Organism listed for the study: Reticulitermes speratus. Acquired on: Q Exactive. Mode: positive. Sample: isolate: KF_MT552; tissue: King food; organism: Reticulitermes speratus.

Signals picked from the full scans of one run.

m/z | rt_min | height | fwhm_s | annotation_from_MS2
297.0825 | 0.35 | 1.7e6 | 6 |
371.1013 | 0.35 | 1.6e6 | 6 |
223.0637 | 0.35 | 5.9e5 | 6 |
299.0616 | 0.35 | 4.3e5 | 6 |
298.0823 | 0.35 | 4.3e5 | 6 |
287.2217 | 0.35 | 4.3e5 | 6 | 2,2,4-Trimethyl-1,3-pentadienol diisobutyrate, C16H30O4 [M+H]+
304.2481 | 0.35 | 2.6e5 | 6 |
297.0825 | 1.29 | 6.6e5 | 6 |
371.1013 | 1.29 | 6.1e5 | 6 |
297.0824 | 1.54 | 3.2e5 | 10 |
297.0825 | 2.33 | 6.1e5 | 14 |
371.1013 | 2.33 | 5.2e5 | 14 |
550.8750 | 2.58 | 3.1e5 | 14 |
287.2217 | 2.65 | 2.9e7 | 71 | 2,2,4-Trimethyl-1,3-pentadienol diisobutyrate, C16H30O4 [M+H]+
255.1591 | 2.65 | 8.7e5 | 11 |
272.1857 | 2.65 | 8.6e5 | 9 |
304.2335 | 2.65 | 5.3e5 | 32 |
321.2464 | 2.65 | 3.7e5 | 67 |
304.2481 | 2.69 | 1.0e8 | 94 |
404.2068 | 2.69 | 4.1e6 | 10 | C22H30NO6+
387.1803 | 2.69 | 1.8e6 | 10 |
360.9905 | 2.69 | 6.7e5 | 15 |
492.3169 | 2.69 | 6.5e5 | 11 |
371.2427 | 2.73 | 6.5e5 | 11 |
304.2665 | 2.73 | 6.3e5 | 90 |
332.9593 | 2.73 | 4.2e5 | 15 |
328.9149 | 2.73 | 4.2e5 | 14 |
320.2430 | 2.77 | 2.0e6 | 89 | C16H34NO5+
573.9002 | 2.77 | 1.5e6 | 9 |
513.8427 | 2.77 | 1.4e6 | 9 |
545.8691 | 2.77 | 1.1e6 | 11 |
554.8694 | 2.77 | 8.7e5 | 8 |
379.0135 | 2.77 | 6.5e5 | 11 |
305.2157 | 2.77 | 5.6e5 | 78 |
317.9353 | 2.77 | 5.3e5 | 9 |
350.9819 | 2.77 | 4.6e5 | 11 |
304.2632 | 2.77 | 3.8e5 | 23 |
393.2859 | 2.80 | 2.4e7 | 10 |
376.2591 | 2.80 | 6.0e6 | 10 |
304.2177 | 2.80 | 1.4e6 | 112 |
436.3169 | 2.80 | 6.5e5 | 8 |
318.2274 | 2.80 | 3.5e5 | 48 | C16H32NO5+
304.3072 | 2.80 | 2.8e5 | 40 |
285.2063 | 2.80 | 2.7e5 | 54 |
302.2337 | 2.83 | 3.3e5 | 44 |
573.9004 | 2.93 | 8.6e5 | 11 |
554.8694 | 2.93 | 4.6e5 | 13 |
513.8430 | 2.93 | 2.6e5 | 13 |
314.1960 | 2.93 | 2.5e5 | 9 | C16H28NO5+
328.9150 | 2.97 | 5.4e5 | 11 |
487.3268 | 3.01 | 3.2e5 | 13 |
436.2694 | 3.05 | 7.3e5 | 11 | C24H38NO6+
622.3594 | 3.08 | 2.5e5 | 10 |
386.2536 | 3.11 | 4.4e5 | 15 |
304.2627 | 3.11 | 3.5e5 | 13 |
752.4007 | 3.11 | 2.9e5 | 12 |
404.8163 | 3.22 | 2.5e5 | 17 |
371.2428 | 3.25 | 8.0e5 | 11 |
328.9151 | 3.25 | 6.4e5 | 13 |
388.2693 | 3.25 | 6.0e5 | 11 | C20H38NO6+
272.2219 | 3.25 | 2.8e5 | 11 | C15H30NO3+
312.9428 | 3.25 | 2.6e5 | 15 |
254.2116 | 3.25 | 2.6e5 | 11 | C15H28NO2+
249.2061 | 3.29 | 2.4e5 | 11 |
518.3118 | 3.36 | 4.2e5 | 12 |
328.9151 | 3.53 | 7.4e5 | 9 |
360.9906 | 3.53 | 6.5e5 | 28 |
332.9593 | 3.53 | 4.2e5 | 26 |
404.8163 | 3.53 | 3.2e5 | 9 |
360.2381 | 3.71 | 3.6e5 | 10 |
414.2849 | 3.95 | 2.5e5 | 8 |
328.9151 | 4.12 | 6.5e5 | 9 |
404.8162 | 4.12 | 3.1e5 | 44 |
312.9428 | 4.12 | 2.8e5 | 11 |
392.2543 | 4.39 | 2.6e5 | 10 |
328.9151 | 4.53 | 7.5e5 | 17 |
678.3641 | 4.56 | 4.3e5 | 11 |
272.2585 | 4.56 | 2.5e5 | 11 |
343.2955 | 4.60 | 1.2e6 | 11 | C19H39N2O3+
379.0136 | 4.77 | 2.9e6 | 8 |
350.9823 | 4.77 | 2.3e6 | 8 |
317.9357 | 4.77 | 2.3e6 | 8 |
555.8540 | 4.77 | 2.2e6 | 8 |
261.0658 | 4.77 | 1.8e6 | 8 |
527.8593 | 4.77 | 1.7e6 | 8 |
242.0348 | 4.77 | 1.6e6 | 8 |
303.8850 | 4.77 | 1.4e6 | 8 |
359.9468 | 4.77 | 1.4e6 | 8 |
336.9308 | 4.77 | 8.2e5 | 8 |
256.0868 | 4.77 | 7.2e5 | 8 |
350.9466 | 4.77 | 7.0e5 | 12 |
243.0193 | 4.77 | 6.8e5 | 8 |
275.1179 | 4.77 | 6.2e5 | 8 |
467.8027 | 4.77 | 5.8e5 | 8 |
336.9667 | 4.77 | 5.3e5 | 8 |
322.9509 | 4.77 | 4.7e5 | 8 |
331.9155 | 4.77 | 4.5e5 | 8 |
334.9595 | 4.77 | 4.4e5 | 8 |
220.0393 | 4.77 | 3.9e5 | 8 |
373.9630 | 4.77 | 3.8e5 | 12 |
362.9910 | 4.77 | 3.4e5 | 8 |
280.0967 | 4.77 | 3.2e5 | 8 |
393.0657 | 4.77 | 3.2e5 | 14 |
354.9319 | 4.77 | 3.0e5 | 12 |
294.2428 | 4.77 | 2.9e5 | 14 |
223.9884 | 4.77 | 2.8e5 | 8 |
348.9871 | 4.77 | 2.8e5 | 21 |
449.8163 | 4.77 | 2.5e5 | 10 |
468.8422 | 4.77 | 2.4e5 | 10 |
328.9152 | 4.84 | 7.0e5 | 7 |
502.3378 | 4.98 | 2.6e5 | 12 |
311.0555 | 5.01 | 8.3e5 | 8 |
328.9151 | 5.14 | 3.4e5 | 11 |
304.2969 | 5.43 | 1.3e6 | 10 |
305.3019 | 5.43 | 4.5e5 | 10 |
294.2064 | 5.50 | 1.3e6 | 10 | C17H28NO3+
328.9151 | 5.54 | 7.5e5 | 8 |
360.9905 | 5.54 | 7.3e5 | 14 |
328.9152 | 5.70 | 5.4e5 | 14 |
278.2478 | 5.74 | 2.5e5 | 12 |
330.2274 | 5.97 | 2.8e5 | 11 |
360.9905 | 6.01 | 6.4e5 | 11 |
328.9152 | 6.01 | 5.6e5 | 11 |
332.9593 | 6.01 | 3.2e5 | 11 |
404.8164 | 6.01 | 2.7e5 | 11 |
278.2478 | 6.08 | 2.8e5 | 8 |
293.1747 | 6.11 | 4.8e5 | 10 |
360.9905 | 6.34 | 5.4e5 | 14 |
328.9151 | 6.34 | 2.8e5 | 12 |
360.9905 | 6.57 | 6.1e5 | 14 |
332.9593 | 6.57 | 3.2e5 | 12 |
312.9428 | 6.57 | 2.5e5 | 14 |
555.1272 | 6.60 | 1.0e6 | 10 |
360.9905 | 6.89 | 5.9e5 | 28 |
328.9152 | 7.03 | 4.4e5 | 14 |
328.9150 | 7.16 | 4.1e5 | 8 |
332.9592 | 7.16 | 3.3e5 | 14 |
286.2377 | 7.20 | 2.7e5 | 10 | C16H32NO3+
296.2585 | 7.28 | 4.6e5 | 10 |
279.1591 | 7.32 | 2.7e6 | 10 |
328.9151 | 7.32 | 5.8e5 | 13 |
360.9905 | 7.36 | 6.9e5 | 13 |
332.9592 | 7.36 | 3.5e5 | 13 |
279.1591 | 7.59 | 2.6e6 | 12 |
328.9151 | 7.69 | 3.7e5 | 10 |
360.9905 | 7.73 | 5.7e5 | 14 |
332.9593 | 7.73 | 2.6e5 | 14 |
280.2635 | 7.76 | 3.0e5 | 12 |
387.0873 | 7.79 | 2.0e6 | 10 |
296.2585 | 7.79 | 1.0e6 | 18 |
362.2901 | 7.83 | 2.5e5 | 8 | C19H40NO5+
573.8999 | 7.89 | 2.4e5 | 16 |
360.9906 | 8.19 | 5.1e5 | 10 |
495.3407 | 8.19 | 3.0e5 | 10 |
328.9151 | 8.19 | 2.4e5 | 8 |
296.2585 | 8.22 | 5.7e5 | 10 |
473.3273 | 8.22 | 5.6e5 | 10 |
451.3141 | 8.29 | 8.9e5 | 9 |
884.5947 | 8.29 | 2.7e5 | 9 |
429.3009 | 8.35 | 1.0e6 | 10 |
840.5683 | 8.35 | 6.4e5 | 12 |
796.5422 | 8.42 | 2.1e6 | 10 | C40H78NO14+
752.5159 | 8.49 | 3.3e6 | 9 |
360.9905 | 8.49 | 7.3e5 | 11 |
328.9152 | 8.49 | 4.2e5 | 9 |
372.2414 | 8.49 | 2.9e5 | 9 |
332.9591 | 8.49 | 2.7e5 | 11 |
708.4897 | 8.56 | 5.1e6 | 10 |
387.0872 | 8.56 | 1.6e6 | 8 |
664.4635 | 8.62 | 6.2e6 | 10 | C34H66NO11+
296.2585 | 8.65 | 4.6e5 | 10 | C18H34NO2+
620.4371 | 8.69 | 6.9e6 | 10 | C32H62NO10+
576.4109 | 8.76 | 7.4e6 | 10 |
532.3848 | 8.83 | 7.8e6 | 11 |
638.3303 | 8.83 | 3.2e5 | 9 |
488.3585 | 8.90 | 6.2e6 | 11 |
328.9151 | 8.90 | 4.6e5 | 13 |
416.2676 | 8.94 | 5.0e5 | 11 |
352.3058 | 8.94 | 4.0e5 | 9 | C18H42NO5+
444.3321 | 8.97 | 4.1e6 | 10 |
369.1598 | 8.97 | 3.2e5 | 8 |
308.2790 | 9.01 | 3.2e6 | 10 | C16H38NO4+
291.2529 | 9.01 | 2.0e6 | 10 |
247.2268 | 9.01 | 1.2e6 | 10 |
264.2532 | 9.01 | 9.3e5 | 10 | C14H34NO3+
332.3310 | 9.01 | 8.7e5 | 10 |
400.3058 | 9.04 | 2.5e6 | 10 |
356.2794 | 9.08 | 1.1e6 | 10 |
460.2938 | 9.18 | 3.8e5 | 10 |
504.3201 | 9.31 | 3.6e5 | 10 |
390.3214 | 9.52 | 3.6e6 | 9 |
355.2843 | 9.52 | 2.5e6 | 9 | C21H39O4+
373.2949 | 9.52 | 1.7e6 | 9 |
395.2767 | 9.52 | 4.4e5 | 9 |
638.3307 | 9.52 | 2.7e5 | 11 |
357.2999 | 9.56 | 3.7e6 | 11 |
375.3106 | 9.56 | 2.0e6 | 11 |
392.3372 | 9.56 | 9.1e5 | 11 |
339.2894 | 9.56 | 8.3e5 | 11 | C21H39O3+
360.9905 | 9.56 | 6.8e5 | 17 |
